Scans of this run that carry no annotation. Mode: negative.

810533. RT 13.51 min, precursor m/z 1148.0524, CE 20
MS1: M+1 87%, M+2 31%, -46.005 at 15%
596.5267 999
550.5210 818
597.5286 58
551.5248 44

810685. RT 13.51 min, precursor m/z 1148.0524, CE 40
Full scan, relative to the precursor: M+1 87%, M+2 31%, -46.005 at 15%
550.5207 999
551.5229 84

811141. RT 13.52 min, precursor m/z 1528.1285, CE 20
742.5366 999
1528.1315 854
741.2540 227
750.5391 212
760.5161 179
751.5498 174
797.6016 155
776.5807 154
775.5071 149
743.5317 138
255.2369 135
776.5351 123
783.5446 114
768.5531 89
1429.7267 81
743.2918 77
775.8457 55
1377.9301 52
771.6409 51
777.5316 48
176.8021 46
509.3863 45
1520.1534 44
1470.0973 42

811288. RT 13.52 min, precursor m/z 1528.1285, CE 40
742.5374 999
750.5389 161
743.5397 144
768.5499 126
347.0389 126
776.5580 107
1414.2292 105
281.2461 88
775.5364 82
283.2714 71
1347.5554 62
282.2535 61
942.0280 54
279.2345 51
327.2307 48
750.6140 43
253.2207 43
759.9791 42

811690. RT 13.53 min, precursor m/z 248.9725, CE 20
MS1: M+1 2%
248.9707 999
105.0103 11

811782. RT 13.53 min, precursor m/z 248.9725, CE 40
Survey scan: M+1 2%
240.6372 999
124.6407 944
149.7781 500
142.0306 444
221.0571 333

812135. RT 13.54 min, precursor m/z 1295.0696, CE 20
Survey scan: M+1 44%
743.5419 999
742.5387 862
744.5418 60

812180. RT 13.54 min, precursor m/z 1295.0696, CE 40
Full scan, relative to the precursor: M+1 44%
743.5414 999
742.5369 727
281.2476 392
279.2328 218
140.0116 82
282.2518 78
280.2359 67
478.2878 65
307.2596 55
744.5418 45
417.2332 45

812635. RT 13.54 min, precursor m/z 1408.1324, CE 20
856.6072 999
796.5887 298
857.6056 160
854.5562 67
797.5846 56
1408.1375 42
1165.6516 41

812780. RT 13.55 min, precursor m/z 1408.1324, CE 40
796.5862 999
307.2631 211
856.6078 127
805.9998 59
797.5950 50
281.2423 43
1076.5249 42
479.5042 42

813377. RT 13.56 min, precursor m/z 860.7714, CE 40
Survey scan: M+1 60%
281.2487 999
205.9963 376
295.2644 272
241.0152 247
259.0246 246
310.2747 243
282.2536 239
152.9977 193
309.1533 142
816.7580 107
497.0024 102
308.7632 83
204.9897 77
614.9584 53
309.8635 46
776.8256 40

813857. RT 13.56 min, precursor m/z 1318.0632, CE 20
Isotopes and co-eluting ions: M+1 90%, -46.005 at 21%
766.5381 999
767.5473 210
1191.1212 60
1195.0238 56
303.2366 56
746.9911 49
1153.0682 48
643.0408 44

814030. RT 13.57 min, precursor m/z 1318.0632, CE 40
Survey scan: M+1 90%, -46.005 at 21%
766.5355 999
303.2350 460
989.0065 104
767.5359 83
478.3312 64
483.0202 64
672.6306 61
480.3076 61
886.9791 59
307.2626 56
315.2247 52
331.2497 52
704.5464 51
764.5537 40

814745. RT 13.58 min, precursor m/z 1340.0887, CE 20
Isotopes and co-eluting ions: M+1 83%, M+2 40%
788.5469 999
789.5450 156
728.5623 43

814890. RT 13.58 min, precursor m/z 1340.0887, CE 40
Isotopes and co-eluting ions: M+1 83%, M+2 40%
788.5435 999
701.5134 929
728.5568 309
419.2590 202
437.2645 107
702.5153 107
279.2314 105
789.5480 101
417.2375 80
729.5590 73

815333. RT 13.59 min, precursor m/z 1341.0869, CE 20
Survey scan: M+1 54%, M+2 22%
789.5472 999
788.5464 820
702.5142 77
790.5562 60

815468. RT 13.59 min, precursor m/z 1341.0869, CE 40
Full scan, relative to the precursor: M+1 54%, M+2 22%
788.5442 999
789.5478 986
701.5106 840
702.5163 586
419.2579 352
729.5630 238
728.5605 171
417.2425 125
420.2579 118
790.5539 108
284.2658 82
283.2641 76
281.2488 54
285.2630 46
282.2471 46
564.1835 42

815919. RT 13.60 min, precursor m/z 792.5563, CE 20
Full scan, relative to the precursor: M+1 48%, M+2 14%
792.5522 999
732.5501 574
329.2494 450
285.2582 218
163.0781 171
724.5275 150
241.0317 143
283.2646 115
467.3334 114
677.5591 109
241.1048 101
540.9979 99
701.0187 99
437.2637 84
551.5252 82
702.4935 73
303.2354 72
311.2967 66
733.5560 64
480.3065 58
269.2453 58
307.2626 56
579.5303 55
649.5800 53
704.5274 53
422.2583 52
286.2573 46
306.2501 45

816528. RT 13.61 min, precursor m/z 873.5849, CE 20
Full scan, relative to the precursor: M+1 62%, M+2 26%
873.5825 999
405.2753 110
305.2473 73
742.5438 43
241.0067 40
751.3668 39
222.9957 36
420.2642 34
814.6191 33
402.9727 33
600.9852 30
554.9959 30
805.2197 29
797.0221 28
338.3160 22
403.3430 15
112.9846 12
638.0607 12
449.8798 10
629.9837 9
357.8866 8
753.2456 7
607.0765 6
504.8932 6
627.4089 6
111.0590 5
472.2045 5
187.1662 5

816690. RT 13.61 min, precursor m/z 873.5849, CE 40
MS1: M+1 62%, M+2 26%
305.2484 999
405.2773 652
241.0089 596
873.5833 417
367.3600 185
567.3359 185
585.3367 167
120.9965 127
705.0637 103
615.9904 76
455.9941 73
682.0534 70
871.4499 67
222.9978 64
609.0166 52
548.0236 52
406.2811 48
261.2584 44
698.0511 40

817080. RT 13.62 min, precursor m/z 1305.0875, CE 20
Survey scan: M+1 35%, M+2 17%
753.5633 999
752.5612 968
754.5643 116
751.5479 103
331.2626 69
753.4865 50
845.7225 42
750.5333 40

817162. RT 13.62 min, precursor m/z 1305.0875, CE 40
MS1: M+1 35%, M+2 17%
753.5632 999
752.5572 941
331.2627 678
332.2674 264
751.5345 149
752.5067 130
438.2965 117
306.2514 110
754.5746 87
439.3028 80
886.8147 65
753.2268 55
839.0507 49
882.2334 42
702.5470 40

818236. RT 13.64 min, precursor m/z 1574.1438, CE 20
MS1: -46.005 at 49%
788.5446 999
1574.1376 229
789.5429 81
787.5285 46
701.5159 41

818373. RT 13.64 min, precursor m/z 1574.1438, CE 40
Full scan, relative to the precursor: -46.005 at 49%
788.5427 999
701.5098 208
419.2510 133
744.5556 115
770.5692 92
804.5685 80
754.5763 47
830.5811 46
789.5439 44
814.5610 43

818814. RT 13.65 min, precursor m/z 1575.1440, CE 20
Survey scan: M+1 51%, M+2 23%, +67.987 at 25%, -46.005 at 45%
788.5459 999
789.5526 898
1575.1414 565
1515.1376 175
831.5856 153
752.5510 135
1024.1810 133
806.5815 91
202.9546 88
589.0060 81
791.0672 80
932.8741 72
726.5309 70
545.5057 68
789.4244 65
814.6046 63
701.5225 59
761.0455 55
815.6002 53
790.4006 49
791.5386 49
792.6117 49
778.6038 48
805.5754 48
790.6642 44
804.5798 42
729.5239 42
789.6957 42

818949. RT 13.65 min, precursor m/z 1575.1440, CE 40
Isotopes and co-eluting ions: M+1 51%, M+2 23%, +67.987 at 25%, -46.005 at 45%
788.5421 999
789.5493 657
701.5137 259
281.2480 137
790.5529 134
702.5118 102
770.5591 69
1415.3529 69
729.5587 65
1083.0865 62
417.2399 59
863.5491 52
762.5265 50
753.5724 48
279.2373 46
797.5731 43
693.0021 42

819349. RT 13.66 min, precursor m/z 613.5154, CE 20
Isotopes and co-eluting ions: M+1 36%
202.9950 999
492.4246 639
325.8103 548
385.1335 415
255.0060 234
502.3106 110
302.0793 74
190.9811 66
264.1353 61
376.8949 61
312.1750 61
571.3571 61
562.3240 54
155.0487 44

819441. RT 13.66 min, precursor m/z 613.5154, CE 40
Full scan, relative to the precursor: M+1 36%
322.9957 999
355.0356 998
238.9876 966
352.9804 748
346.9850 543
465.8667 247
203.8115 189
389.8285 163
297.0129 162
202.8893 131
355.1141 57
394.0544 50

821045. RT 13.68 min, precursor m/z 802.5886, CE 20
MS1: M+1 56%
742.5771 999
281.2502 412
329.2457 193
802.5778 153
255.2345 148
752.5709 113
267.2312 109
282.2560 106
743.5282 105
766.1729 104
419.2573 104
417.2419 70
638.9968 65
758.6978 65
743.5737 64
309.2708 63
618.9756 61
147.0028 60
460.3156 58
742.9059 55
740.5515 44
404.9962 42

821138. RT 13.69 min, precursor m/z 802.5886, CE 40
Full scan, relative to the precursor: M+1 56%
281.2477 999
267.2310 462
357.2795 258
329.2468 242
742.5792 237
279.2298 200
248.9959 199
488.3546 172
282.2468 171
253.2112 161
737.9258 147
255.2343 140
309.2757 138
239.2375 128
681.9929 121
462.2916 99
284.2680 98
369.0474 97
740.9611 94
311.2991 92
619.0165 91
533.9963 89
146.9793 88
492.3405 86
305.2361 84
460.2996 82
238.9986 77
363.0395 72

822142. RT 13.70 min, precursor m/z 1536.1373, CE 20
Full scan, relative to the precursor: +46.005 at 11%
1536.1320 999
750.5403 875
776.5621 257
751.5432 115
788.5380 86
792.5483 69
777.5584 68
766.5795 66
766.5200 60
303.2336 53
804.5660 46
805.5750 42
751.5869 40
752.5504 40

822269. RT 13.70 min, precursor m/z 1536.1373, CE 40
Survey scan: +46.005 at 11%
750.5428 999
776.5601 177
303.2294 127
751.5458 106
777.5612 93
331.2656 73
750.6287 63
724.5260 60
307.2619 50
792.5552 42
305.2515 41
690.5427 41
769.5664 41

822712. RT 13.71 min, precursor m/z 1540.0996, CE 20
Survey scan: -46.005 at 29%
788.5427 999
789.5486 122
752.5528 67
306.2495 45

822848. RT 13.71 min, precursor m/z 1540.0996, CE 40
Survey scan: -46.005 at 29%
788.5447 999
701.5129 200
789.5502 78
752.5571 75
305.2491 50
742.5400 49
744.5512 46
555.1300 43

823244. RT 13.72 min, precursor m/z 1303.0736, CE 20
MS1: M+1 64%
751.5464 999
750.5423 994
752.5561 174
464.3160 59
749.8867 42

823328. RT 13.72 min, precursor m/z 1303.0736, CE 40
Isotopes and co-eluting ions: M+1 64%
751.5449 999
303.2315 880
750.5457 572
306.2500 123
752.5655 122
304.2340 107
691.5411 66
733.0212 66
332.2716 62
465.3205 52
464.3149 48
259.2440 46
484.9716 45

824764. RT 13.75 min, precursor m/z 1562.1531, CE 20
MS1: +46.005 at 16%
1562.1490 999
750.5410 330
830.5784 112
788.5339 104
804.5640 102
810.5264 95
701.5090 91
776.5443 76
831.5904 76
679.4072 74
751.5570 70
770.4821 49
776.5823 46
766.3857 41
1431.1169 32
813.1112 31
772.5640 30
818.5919 29
829.5822 29
791.4282 24
811.5350 23
768.5467 21
777.1322 19
443.9118 17
819.1599 17
1247.0526 15
751.7658 14
1122.1929 14

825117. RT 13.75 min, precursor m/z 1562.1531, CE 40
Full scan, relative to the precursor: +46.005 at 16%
750.5447 999
788.5475 207
776.5635 198
768.5611 169
790.5474 134
701.5032 113
303.2302 107
751.5383 103
362.8675 82
304.2330 79
766.5305 70
406.3232 62
305.2404 60
775.5438 60
777.5511 57
357.2811 52
742.5702 51
742.5380 49
702.5190 48
279.2292 45
1562.1547 41

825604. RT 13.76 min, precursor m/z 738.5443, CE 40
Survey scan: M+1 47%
319.2635 999
436.2841 132
293.2506 123
334.2692 58
449.3245 55
108.9915 47

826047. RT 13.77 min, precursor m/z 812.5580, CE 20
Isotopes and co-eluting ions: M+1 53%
752.5595 999
725.5126 657
812.5475 443
283.2613 337
305.2436 305
793.0145 188
419.2577 182
753.5612 163
152.9961 145
335.0124 136
744.5422 129
303.2321 109
753.0057 104
139.9997 96
441.2301 95
420.2603 88
669.0696 85
681.3700 71
466.3244 65
465.2973 62
657.5181 62
443.2542 62
435.2493 53
733.0735 52
693.1107 51
244.9802 50
726.2790 50
572.0268 49

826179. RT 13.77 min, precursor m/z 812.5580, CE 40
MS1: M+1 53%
305.2468 999
283.2620 663
152.9956 400
419.2552 142
228.9911 128
669.0484 121
261.2562 115
279.2340 115
257.2240 110
284.2636 105
733.1016 87
309.2782 86
349.2687 82
269.0628 73
464.3008 66
300.9910 65
437.2623 61
281.2548 61
318.9999 61
408.9986 57
518.9889 54
239.2294 52
205.0082 51

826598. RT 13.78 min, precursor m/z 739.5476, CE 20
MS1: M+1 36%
739.5504 999
319.2656 651
320.2667 532
109.0651 146
321.2707 120
436.2968 98
313.1258 89
419.2711 82
423.2672 81
333.2817 71
581.2145 68
437.2839 63
695.0479 47
440.8196 46
719.8092 39
702.0660 37
339.0058 36
647.6071 36
427.0937 30
719.0533 29
556.0126 29

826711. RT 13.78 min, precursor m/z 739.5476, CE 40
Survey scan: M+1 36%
319.2631 999
320.2666 352
436.2842 148
336.9693 133
319.2060 126
398.0258 122
463.9925 105
275.2763 88
547.5369 74
695.4312 73
219.1432 69
419.2574 55
388.9969 49
411.0093 45
418.2675 41

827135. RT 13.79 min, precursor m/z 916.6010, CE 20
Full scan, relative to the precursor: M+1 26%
916.5989 999
771.5698 121
856.6466 93
241.0084 92
664.9872 91
112.9833 71
591.0402 65
181.0292 62
667.9985 59
301.0056 58
283.2690 48
681.0269 48
796.0619 38
754.9928 38
562.5739 36
795.0468 36
269.0018 35
581.3071 32
152.9926 31
381.0171 24
189.1788 23
773.0533 20
793.0463 19
266.3095 16
383.3271 16
179.0838 13
128.8324 12
802.6915 10

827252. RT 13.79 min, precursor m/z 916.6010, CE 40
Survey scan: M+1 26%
333.2799 999
916.5956 962
152.9944 834
334.2787 770
222.9970 534
284.2631 484
241.0102 432
259.0229 394
307.2597 345
582.3118 341
297.0376 291
419.2502 240
272.7537 217
283.2693 209
450.9760 195
581.2978 189
607.3255 170
773.0304 157
854.7843 155
347.9834 150
448.8040 148
523.0122 132
632.3389 127
309.2716 106
355.8091 97
643.0146 83
599.2297 66
773.0637 61

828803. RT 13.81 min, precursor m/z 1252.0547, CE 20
700.5276 999
701.5278 107
281.2444 48

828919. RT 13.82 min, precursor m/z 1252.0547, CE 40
700.5289 999
281.2479 476
701.5272 103
436.2845 100
322.3000 47

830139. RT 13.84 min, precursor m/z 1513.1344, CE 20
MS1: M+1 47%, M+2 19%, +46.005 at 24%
1513.1403 999
700.5258 470
701.5317 241
726.5405 205
768.5583 117
282.2519 82
795.5344 72
727.5500 70
112.0935 58
812.5359 57
281.2480 53
794.5547 52
436.2904 45
753.3890 40
1017.1127 31
1383.9363 31
701.3939 27
789.5516 26
1299.7654 25
785.5894 24
1221.0720 24
1445.1038 19

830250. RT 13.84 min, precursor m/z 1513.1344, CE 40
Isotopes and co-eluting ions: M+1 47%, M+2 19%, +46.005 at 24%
700.5287 999
701.5305 912
726.5446 386
727.5486 302
281.2484 203
752.5640 143
488.3123 106
728.5621 100
702.5328 98
742.5306 89
795.5636 85
1399.9182 84
725.5212 76
743.1188 66
810.5257 61
1327.8596 54
769.5255 53
702.5728 52
1253.1421 48
768.5525 48
436.2784 46
1495.0502 44
733.5412 41
812.5351 41

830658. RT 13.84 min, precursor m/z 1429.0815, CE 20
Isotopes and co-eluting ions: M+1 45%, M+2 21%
701.5333 999
727.5484 887
700.5302 831
726.5447 770
281.2473 245
1429.0754 187
728.5425 123
702.5279 98
330.9770 57
700.7949 54
1125.0942 44

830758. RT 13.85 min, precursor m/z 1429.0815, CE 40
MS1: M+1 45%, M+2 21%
726.5432 999
727.5432 818
701.5291 691
281.2474 565
700.5268 550
282.2482 81
650.1777 53
441.0013 49

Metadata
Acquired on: Agilent 6560 Ion Mobility
Method: negative mode, DDA, reversed phase lipidomics
Run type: pooled QC
Sample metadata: chromatography: Reversed phase; Thermo Hypersil GOLD aQ (100 x 2.1mm,1.9um); material: Kidney
Study: Hypertonic stress promotes intracellular lipid accumulation via glutamine anaplerosis
